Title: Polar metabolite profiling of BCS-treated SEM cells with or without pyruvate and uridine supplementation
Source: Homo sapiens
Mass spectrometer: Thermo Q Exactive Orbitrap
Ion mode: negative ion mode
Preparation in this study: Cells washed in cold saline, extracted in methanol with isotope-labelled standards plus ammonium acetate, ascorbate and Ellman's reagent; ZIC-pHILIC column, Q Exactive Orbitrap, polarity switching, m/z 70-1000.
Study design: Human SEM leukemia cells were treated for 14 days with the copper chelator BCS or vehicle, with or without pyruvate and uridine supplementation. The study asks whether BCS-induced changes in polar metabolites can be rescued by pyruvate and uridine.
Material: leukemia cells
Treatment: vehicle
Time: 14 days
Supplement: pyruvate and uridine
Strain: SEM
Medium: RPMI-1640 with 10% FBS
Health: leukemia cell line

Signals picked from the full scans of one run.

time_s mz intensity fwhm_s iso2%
419 364.991 1.5e7 3 8
419 229.986 1.0e7 3 -
419 169.992 9.7e6 6 -
419 152.988 8.9e6 6 1
419 175.025 8.6e6 6 -
419 260.992 3.9e6 3 -
419 228.012 3.1e6 3 6
419 350.975 3.1e6 3 -
419 276.987 3.0e6 3 -
419 122.991 2.1e6 6 -
419 758.970 2.1e6 6 -
419 110.991 1.9e6 6 -
419 586.992 1.8e6 3 -
425 142.998 2.3e6 18 -
431 365.993 1.8e7 9 -
431 249.061 2.1e6 9 -
432 128.035 1.7e7 10 1
432 146.046 1.9e6 9 -
434 364.991 1.1e8 9 -
434 366.986 9.7e6 9 -
434 321.001 2.8e6 9 9
434 165.996 2.1e6 10 6
435 394.965 9.8e7 3 11
435 257.981 1.6e7 3 14
435 306.985 9.6e6 3 9
435 518.962 2.9e6 9 14
436 391.033 1.1e7 10 -
436 274.000 5.4e6 7 15
436 390.036 3.0e6 10 -
438 383.047 7.8e6 9 4
438 191.020 3.5e7 12 1
438 129.019 2.3e7 13 1
438 333.019 7.1e6 9 -
438 289.029 3.2e6 8 5
438 99.009 2.2e6 6 -
440 181.992 5.1e6 24 -
440 94.980 1.7e6 6 -
441 394.965 8.7e7 3 8
441 257.981 2.6e7 3 11
441 306.985 8.9e6 3 8
441 138.986 3.9e6 6 -
441 152.989 3.6e6 6 -
441 169.992 3.1e6 6 -
441 229.986 2.5e6 3 -
441 138.002 2.3e6 12 -
441 409.043 1.9e6 52 -
443 114.056 3.7e6 13 -
446 261.061 3.9e6 15 -
446 167.005 2.4e6 44 -
447 306.985 5.0e6 3 10
447 394.965 5.8e7 3 9
447 257.981 2.1e7 3 9
447 152.989 3.9e6 6 -
447 138.986 3.3e6 6 -
447 169.992 2.6e6 6 -
447 229.986 2.1e6 3 -
450 105.019 2.3e6 9 -
452 94.980 2.7e6 15 -
452 91.022 1.8e6 9 -
452 111.009 1.6e6 16 -
452 87.009 1.6e6 16 -
453 190.094 2.5e6 12 -
455 257.981 3.0e6 3 13
459 111.009 1.6e6 12 -
462 394.965 6.8e7 3 8
462 257.981 1.5e7 3 13
462 306.985 7.0e6 3 9
462 364.991 3.5e6 3 -
462 94.980 3.0e6 26 -
462 138.986 2.0e6 6 -
467 87.009 1.7e6 14 -
473 138.020 3.6e6 6 -
473 219.175 1.9e6 54 -
474 91.022 2.1e6 15 -
478 130.014 3.1e6 29 -
478 111.009 1.8e6 17 -
481 394.965 7.3e8 3 8
481 257.981 2.8e8 2 10
481 306.985 8.2e7 3 9
481 153.997 4.3e7 6 4
481 138.986 3.6e7 4 -
481 152.989 3.3e7 4 -
481 229.986 2.7e7 2 -
481 169.992 2.4e7 6 -
481 364.991 1.5e7 3 7
481 350.975 1.3e7 3 7
481 273.976 5.7e6 2 -
481 138.020 5.7e6 63 -
481 122.991 5.6e6 6 -
481 275.979 5.5e6 2 -
481 260.992 5.0e6 3 10
481 175.025 4.9e6 6 -
481 303.974 3.7e6 2 -
481 110.991 3.6e6 6 -
481 276.987 3.4e6 3 -
481 274.000 2.9e6 4 9
481 275.013 2.9e6 3 -
481 426.937 2.8e6 4 -
481 362.993 2.7e6 3 -
481 181.992 2.6e6 6 -
481 332.062 2.4e6 3 -
481 228.012 2.4e6 3 -
481 231.990 2.4e6 3 -
481 261.980 2.1e6 3 -
481 586.992 1.7e6 3 -
482 363.038 4.4e6 15 -
482 381.048 3.2e6 10 -
484 103.004 6.8e6 6 -
489 335.043 2.4e7 8 2
489 334.047 6.4e6 7 -
490 163.025 7.7e7 12 1
490 103.004 1.9e7 10 1
490 355.052 5.6e6 12 -
490 337.058 4.9e6 7 -
493 96.970 4.2e6 12 -
493 87.009 2.1e6 4 -
494 135.030 8.7e7 9 1
494 279.053 3.8e7 5 3
494 394.965 2.8e7 3 7
494 307.048 2.8e7 7 -
494 165.040 2.1e7 10 1
494 278.056 9.6e6 5 -
494 306.052 6.8e6 7 -
494 309.063 6.5e6 6 2
494 327.057 3.7e6 10 3
496 173.009 9.4e6 24 2
496 208.986 5.6e6 24 35
497 226.996 3.3e7 12 35
497 226.012 2.4e6 22 -
497 353.053 1.9e6 9 -
497 142.999 9.7e6 15 -
497 320.998 4.7e6 9 9
497 245.043 3.9e6 9 3
497 316.991 1.7e6 9 10
499 394.965 2.1e7 3 9
499 175.025 5.1e6 6 -
499 306.985 1.9e6 3 9
500 99.009 4.5e6 15 -
501 145.014 3.6e8 9 1
501 115.004 1.0e7 9 -
501 87.009 4.5e6 12 -
501 291.036 4.5e6 6 2
501 180.991 3.7e6 7 -
501 214.996 3.2e6 7 33
501 174.041 2.3e6 21 -
501 161.009 2.2e6 9 -
501 71.014 2.1e6 6 -
503 190.036 7.1e6 17 -
503 96.970 5.2e6 15 -
503 337.041 2.9e6 7 3
503 98.967 2.0e6 25 -
503 383.047 1.9e6 10 5
504 391.033 9.4e6 10 3
504 390.036 2.3e6 10 -
504 409.043 1.9e6 18 3
507 91.022 1.7e6 8 -
509 394.965 4.6e7 5 -
509 306.985 4.8e6 5 -
509 257.981 3.7e6 3 -
509 335.043 2.7e6 3 -
509 364.991 2.2e6 3 8
511 94.980 3.0e6 17 -
512 396.961 3.8e6 6 -
517 91.022 2.0e6 12 -
521 394.966 1.7e7 3 10
524 94.980 3.4e6 22 -
524 195.051 2.1e6 12 -
526 165.040 2.1e7 12 1
527 339.074 4.9e6 9 3
527 365.054 3.1e6 12 -
527 383.064 2.0e6 12 -
527 168.012 7.4e6 12 -
529 130.051 2.7e6 12 -
532 331.072 4.5e6 67 -
532 408.059 2.6e6 16 -
533 91.022 1.8e6 7 -
535 101.024 2.2e6 21 -
536 367.052 1.1e7 52 3
536 375.038 4.9e6 6 3
536 393.048 2.6e6 5 4
538 394.965 1.6e7 3 9
538 391.032 5.3e6 14 -
538 381.981 3.3e6 12 16
541 175.016 1.7e7 12 -
541 124.007 1.4e7 12 -
541 71.014 2.9e6 6 -
542 359.043 2.6e7 32 -
542 175.035 8.7e6 6 -
542 174.017 5.8e6 29 -
543 300.039 6.0e6 12 -
543 175.085 9.3e6 9 -
545 351.057 8.6e7 25 -
545 394.965 2.1e7 3 -
545 86.000 2.6e6 13 -
545 306.985 2.5e6 3 -
546 175.025 3.3e9 26 1
546 87.009 2.1e7 19 -
546 116.007 4.0e6 26 -
549 115.003 8.1e7 26 -
549 394.965 2.6e7 3 10
549 175.017 2.0e7 13 -
549 175.031 1.8e7 25 -
549 175.087 1.0e7 21 -
549 127.004 6.5e6 29 -
549 358.046 6.0e6 32 -
549 373.039 5.5e6 29 -
549 175.001 3.2e6 10 -
549 178.032 3.2e6 26 -
549 306.985 2.6e6 3 -
549 375.002 2.4e6 25 -
549 257.981 2.0e6 4 -
551 113.024 5.7e6 26 -
551 174.959 4.1e6 24 -
551 175.040 3.2e6 21 -
551 85.029 2.3e6 31 -
552 175.035 7.8e6 18 -
552 175.090 3.1e6 9 -
554 86.000 2.1e6 12 -
555 145.062 2.9e6 10 -
555 175.051 2.9e6 12 -
558 87.009 1.6e7 10 -
558 175.007 2.5e6 12 -
558 112.988 1.9e6 35 -
560 175.017 1.6e7 10 -
560 174.964 7.1e6 10 -
561 394.965 1.5e7 7 -
561 111.009 3.4e6 46 -
561 306.985 2.0e6 7 -
563 135.030 5.8e6 22 -
566 394.965 2.6e7 3 8
566 175.085 4.7e6 10 -
566 306.985 2.4e6 3 5
567 406.008 7.3e6 7 4
567 229.976 3.7e6 7 6
568 573.031 3.2e6 7 -
569 385.062 5.7e6 49 -
569 375.038 5.0e6 18 4
569 393.048 3.6e6 13 3
569 182.009 2.9e6 9 -
569 91.022 1.7e6 21 -
570 138.020 5.6e6 16 -
570 309.019 3.4e6 8 6
570 396.998 3.0e6 9 4
574 351.057 3.0e6 4 -
574 91.022 2.0e6 10 -
577 394.966 2.3e7 3 10
577 306.985 2.0e6 3 8
579 146.046 6.5e7 10 1
579 99.009 1.8e6 6 -
580 277.943 2.6e6 12 10
580 128.035 8.8e6 12 -
586 174.041 8.7e6 9 1
586 96.969 4.3e6 6 -
588 91.022 2.2e6 13 -
588 132.030 1.9e6 4 -
589 182.059 3.5e6 13 -
591 244.059 2.3e6 13 2
594 111.009 2.6e6 4 -
597 394.965 1.6e7 4 8
597 101.024 1.9e6 7 -
597 375.038 1.7e6 6 -
597 257.981 1.6e6 4 15
598 503.054 2.2e7 11 9
598 304.061 7.5e6 10 1
598 506.058 4.1e6 10 8
601 91.022 2.1e6 6 -
604 94.980 3.7e6 27 -
606 209.030 1.6e7 21 -
606 99.009 4.2e6 18 -
606 85.029 2.4e6 7 -
606 91.022 2.0e6 12 -
609 87.009 1.2e7 9 -
609 401.057 7.0e6 18 -
609 419.068 5.9e6 16 4
609 165.040 4.5e6 27 -
609 383.047 4.2e6 19 4
609 408.047 3.7e6 21 -
610 409.043 1.6e7 21 3
610 391.033 5.4e6 21 3
610 426.955 2.2e6 19 8
610 191.020 4.5e7 24 1
610 147.030 4.2e7 19 -
610 129.019 3.0e7 22 1
610 111.009 6.2e6 24 -
610 101.024 2.8e6 16 -
610 85.029 2.3e6 9 -
612 117.019 4.2e6 13 -
612 385.062 3.9e6 4 -
612 426.022 2.4e6 12 4
613 427.054 1.2e7 19 4
613 426.057 3.4e6 18 -
616 606.075 1.1e7 11 5
618 245.971 2.1e6 11 5
619 91.022 2.2e6 8 -
621 425.038 1.7e6 15 -
624 101.024 3.4e6 15 -
625 145.014 7.1e6 14 1
625 163.025 3.9e6 12 1
625 207.015 3.2e6 12 -
625 75.009 2.9e6 15 -
628 91.022 2.7e6 5 -
639 91.022 2.2e6 11 -
642 173.009 4.6e6 24 -
642 111.009 2.8e6 12 -
644 179.056 1.5e7 12 1
644 94.981 3.6e6 31 -
645 133.014 3.3e7 11 -
645 115.004 3.3e6 11 -
647 111.009 2.5e6 8 -
656 91.022 2.1e6 12 -
660 437.019 1.7e6 10 5
662 423.022 4.9e7 15 3
662 422.026 1.2e7 15 -
662 135.030 8.2e7 15 1
662 207.015 1.8e7 15 2
668 565.049 6.1e6 11 5
670 505.988 7.7e6 12 3
670 527.957 2.1e6 14 16
670 363.038 1.7e6 18 -
676 138.020 1.7e6 8 -
689 138.020 1.9e6 14 -
696 138.020 1.7e6 9 -
703 94.980 3.1e6 21 -
705 88.988 4.2e6 5 -
706 165.040 6.8e6 15 1
706 209.030 3.5e6 14 2
706 138.020 1.6e6 28 -
708 88.988 1.3e7 5 -
720 91.022 2.5e6 78 -
722 409.043 2.5e6 14 -
723 94.980 2.6e6 8 -
728 154.014 1.2e7 14 1
728 482.961 4.7e6 13 3
728 216.015 3.9e6 14 2
728 124.016 3.0e6 12 -
735 191.020 1.5e7 14 2
735 106.996 2.1e6 6 -
740 213.981 1.1e7 17 4
743 123.999 8.7e6 12 4
743 152.989 3.4e6 17 18
745 197.986 3.0e8 17 5
745 153.997 6.6e7 17 4
745 106.996 5.5e6 12 10
745 94.980 2.6e6 15 -
745 108.004 1.7e6 14 -
745 151.994 1.7e6 15 28
754 129.019 3.5e6 15 -
754 173.009 3.1e6 14 -
758 94.980 2.6e6 147 -
760 91.022 2.1e6 37 -
771 116.983 2.4e6 19 -
772 198.004 4.8e6 56 -
774 216.015 6.7e6 25 1
774 172.025 1.8e6 25 -
799 91.022 1.9e6 29 -
827 320.062 8.7e6 8 2
827 302.052 4.3e6 8 2
847 91.022 2.0e6 5 -
851 173.104 2.5e6 20 -
851 91.022 2.2e6 8 -
868 91.022 2.1e6 20 -
901 91.022 1.8e6 6 -
915 94.981 2.3e6 88 -
921 410.960 3.4e7 18 8
926 91.022 2.2e6 22 -
949 91.022 2.1e6 19 -
980 91.022 2.0e6 5 -
994 94.981 2.1e6 62 -
996 91.022 1.8e6 6 -
1008 91.022 1.8e6 11 -
1022 91.022 1.9e6 9 -
1044 91.022 2.0e6 23 -
1054 394.965 3.5e6 27 8
1064 91.022 2.0e6 12 -
1069 94.981 2.1e6 22 -
1075 94.980 2.4e6 9 -
1081 416.899 2.3e6 20 -
1081 335.899 1.8e6 25 -
1082 166.957 1.1e7 35 -
1082 376.907 2.6e6 25 -
1082 145.983 2.0e6 34 -
1083 310.935 2.5e6 26 -
1084 162.960 6.1e7 31 -
1084 268.924 1.3e7 28 -
1084 270.942 3.2e6 28 -
1084 229.935 1.8e6 27 -
1084 295.907 1.7e6 26 -
1085 400.868 4.9e7 25 -
1085 334.896 4.5e7 25 -
1085 632.795 3.5e6 20 -
1085 559.815 3.3e6 21 -
1085 652.791 2.1e6 21 -
1085 206.950 2.3e6 32 -
1086 228.932 7.4e7 28 -
1086 294.904 4.6e7 26 -
1086 188.939 3.8e7 32 1
1086 347.886 1.7e7 23 -
1086 367.882 1.5e7 23 -
1086 612.799 1.4e7 23 -
1086 824.729 1.0e7 22 -
